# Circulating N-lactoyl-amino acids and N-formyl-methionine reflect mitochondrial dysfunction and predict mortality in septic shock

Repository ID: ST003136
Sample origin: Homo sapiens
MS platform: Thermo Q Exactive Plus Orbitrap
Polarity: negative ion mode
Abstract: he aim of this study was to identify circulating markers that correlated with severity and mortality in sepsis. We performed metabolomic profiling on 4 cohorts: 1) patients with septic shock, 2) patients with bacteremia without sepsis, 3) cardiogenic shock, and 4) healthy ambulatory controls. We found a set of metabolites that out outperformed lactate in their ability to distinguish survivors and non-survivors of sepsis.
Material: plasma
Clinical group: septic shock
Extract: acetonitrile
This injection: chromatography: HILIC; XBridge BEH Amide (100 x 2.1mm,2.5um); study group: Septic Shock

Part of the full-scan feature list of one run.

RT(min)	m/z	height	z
1.45	246.008	3.6e7	1
1.45	224.062	1.0e7	2
1.45	197.155	7.4e6	-
1.45	126.905	6.9e6	-
1.45	114.936	6.4e6	1
1.45	461.033	4.3e6	1
1.45	297.243	2.8e6	1
1.45	299.259	1.6e6	-
1.45	304.148	1.4e6	-
1.47	230.013	3.3e8	1
1.47	344.108	1.9e7	1
1.47	173.987	6.3e6	1
1.47	101.061	3.9e6	1
1.47	244.028	3.6e6	1
1.47	194.015	3.0e6	1
1.47	209.082	1.8e6	1
1.47	79.957	1.6e6	-
1.47	206.997	1.3e6	-
1.49	188.002	5.0e6	1
1.49	195.139	2.8e6	1
1.49	864.576	1.6e6	1
1.51	181.992	5.4e7	1
1.51	260.024	2.9e7	1
1.51	293.176	7.5e6	1
1.51	171.139	5.3e6	1
1.51	840.576	4.8e6	1
1.51	137.024	2.4e6	-
1.51	193.123	2.2e6	1
1.51	157.087	1.4e6	1
1.51	421.224	1.3e6	1
1.53	150.056	2.6e7	1
1.53	192.981	2.7e6	-
1.55	169.123	1.1e7	1
1.55	291.996	5.0e6	1
1.55	816.577	4.8e6	1
1.55	263.023	3.1e6	1
1.55	292.102	1.4e6	1
1.57	223.098	4.3e7	1
1.57	157.123	6.3e6	1
1.57	227.997	2.3e6	1
1.57	179.108	1.6e6	1
1.59	156.996	8.3e6	1
1.59	185.118	4.5e6	1
1.59	167.035	4.3e6	1
1.59	187.134	3.4e6	1
1.59	167.108	2.6e6	1
1.59	148.041	1.3e6	-
1.61	143.108	1.8e7	1
1.61	165.092	9.7e6	1
1.61	107.050	2.8e6	1
1.61	319.140	2.6e6	1
1.61	151.040	2.4e6	-
1.61	213.150	2.4e6	1
1.61	437.085	2.0e6	1
1.61	303.055	1.6e6	-
1.61	215.165	1.6e6	1
1.61	211.134	1.5e6	-
1.63	182.046	3.3e7	1
1.63	255.088	5.2e6	1
1.63	138.056	1.8e6	1
1.65	129.056	5.2e7	1
1.67	247.083	6.8e6	1
1.67	582.379	2.4e6	1
1.67	157.051	1.4e6	-
1.69	580.363	6.9e6	1
1.69	602.347	2.8e6	1
1.69	254.623	2.6e6	2
1.71	578.347	5.1e6	1
1.73	554.347	1.3e7	1
1.73	537.332	1.9e6	1
1.73	500.279	1.3e6	1
1.79	87.009	4.3e6	-
1.80	179.058	8.1e6	1
1.82	416.157	8.9e6	1
1.82	90.019	2.8e6	-
1.84	141.017	2.3e6	-
1.86	211.084	6.0e6	1
1.86	468.187	2.0e6	1
1.86	239.093	1.6e6	1
1.86	113.097	1.5e6	1
1.88	205.044	2.9e7	1
1.92	222.992	1.9e6	1
1.94	115.040	1.0e7	1
1.94	254.982	1.8e6	1
1.94	223.055	1.3e6	1
1.96	155.002	3.1e6	1
1.96	115.076	1.4e6	-
2.02	707.330	4.6e7	-
2.04	211.061	5.2e6	-
2.04	123.045	1.5e6	1
2.08	708.332	1.8e7	-
2.08	78.595	2.4e6	-
2.08	80.917	1.8e6	-
2.08	78.919	1.4e6	-
2.11	165.056	1.5e6	1
2.13	433.087	3.0e7	1
2.17	78.919	2.3e6	-
2.17	454.172	1.8e6	1
2.17	580.363	1.5e6	-
2.19	353.143	2.0e6	1
2.21	151.051	5.1e6	1
2.23	211.072	3.1e6	1
2.25	353.161	3.2e8	1
2.25	709.335	4.7e6	1
2.25	423.069	3.0e6	1
2.25	267.124	2.4e6	1
2.27	177.128	6.9e6	1
2.27	554.346	3.9e6	-
2.29	453.080	3.2e6	1
2.29	101.025	2.3e6	1
2.29	578.346	1.5e6	1
2.31	101.061	1.6e6	-
2.37	723.324	9.3e6	1
2.39	101.061	1.8e6	-
2.40	131.071	7.8e6	1
2.40	180.012	3.0e6	1
2.40	309.055	2.5e6	1
2.40	129.019	2.2e6	1
2.40	174.056	1.4e6	1
2.42	197.068	3.1e6	1
2.44	141.017	2.8e6	-
2.52	194.046	5.6e6	1
2.54	115.040	4.0e6	1
2.54	165.042	2.5e6	1
2.54	467.196	1.7e6	1
2.56	87.009	3.9e6	-
2.56	469.172	1.5e6	1
2.56	319.140	1.4e6	1
2.56	369.132	1.3e6	1
2.56	204.067	1.3e6	1
2.58	90.019	8.6e6	-
2.58	268.029	6.2e6	1
2.58	182.028	1.6e6	1
2.58	116.929	1.6e6	-
2.60	369.156	2.2e8	1
2.60	208.062	9.9e6	1
2.60	367.140	8.2e6	1
2.60	192.067	3.7e6	1
2.60	368.135	3.5e6	-
2.60	206.082	1.4e6	1
2.62	232.976	2.7e6	1
2.62	149.028	2.1e6	-
2.62	448.307	1.7e6	1
2.64	245.093	5.0e7	1
2.64	87.009	4.5e7	1
2.64	90.019	3.0e7	-
2.66	615.256	3.6e6	1
2.66	439.164	2.7e6	1
2.66	193.122	2.1e6	-
2.72	739.319	2.0e7	1
2.78	87.009	2.5e7	-
2.78	221.067	5.6e6	1
2.78	432.151	1.9e6	1
2.80	117.056	2.6e7	1
2.80	269.151	2.2e6	1
2.80	161.046	1.6e6	1
2.88	761.300	1.6e6	-
2.90	141.017	2.8e6	-
2.95	134.061	4.8e6	-
2.95	357.109	1.7e6	1
2.95	94.981	1.3e6	-
2.97	151.061	1.5e6	1
2.99	548.214	2.7e6	1
3.11	141.017	3.8e6	1
3.17	405.132	5.1e6	1
3.19	243.077	5.1e6	1
3.21	92.928	4.1e6	-
3.21	135.031	3.8e6	1
3.21	134.895	3.6e6	-
3.21	94.925	3.1e6	-
3.21	197.068	2.8e6	1
3.21	243.062	2.3e6	1
3.21	144.045	2.0e6	1
3.21	191.020	1.6e6	-
3.23	178.051	3.1e8	1
3.23	279.039	2.3e7	1
3.23	214.028	1.3e7	1
3.23	188.035	1.1e7	1
3.23	177.023	6.5e6	1
3.23	238.049	2.3e6	1
3.25	134.061	8.8e6	1
3.27	112.052	1.4e8	1
3.27	148.028	1.7e7	1
3.27	94.925	4.1e6	-
3.27	113.049	1.4e6	-
3.29	383.135	2.9e7	1
3.29	419.112	3.2e6	1
3.30	257.151	1.8e6	1
3.32	148.028	2.1e7	1
3.32	193.062	1.1e7	1
3.32	92.928	7.2e6	-
3.32	94.925	4.8e6	-
3.32	217.027	2.6e6	1
3.32	353.161	2.3e6	-
3.32	222.077	1.8e6	1
3.32	267.135	1.7e6	1
3.32	159.103	1.7e6	1
3.32	311.071	1.6e6	-
3.32	96.970	1.4e6	-
3.32	211.061	1.3e6	-
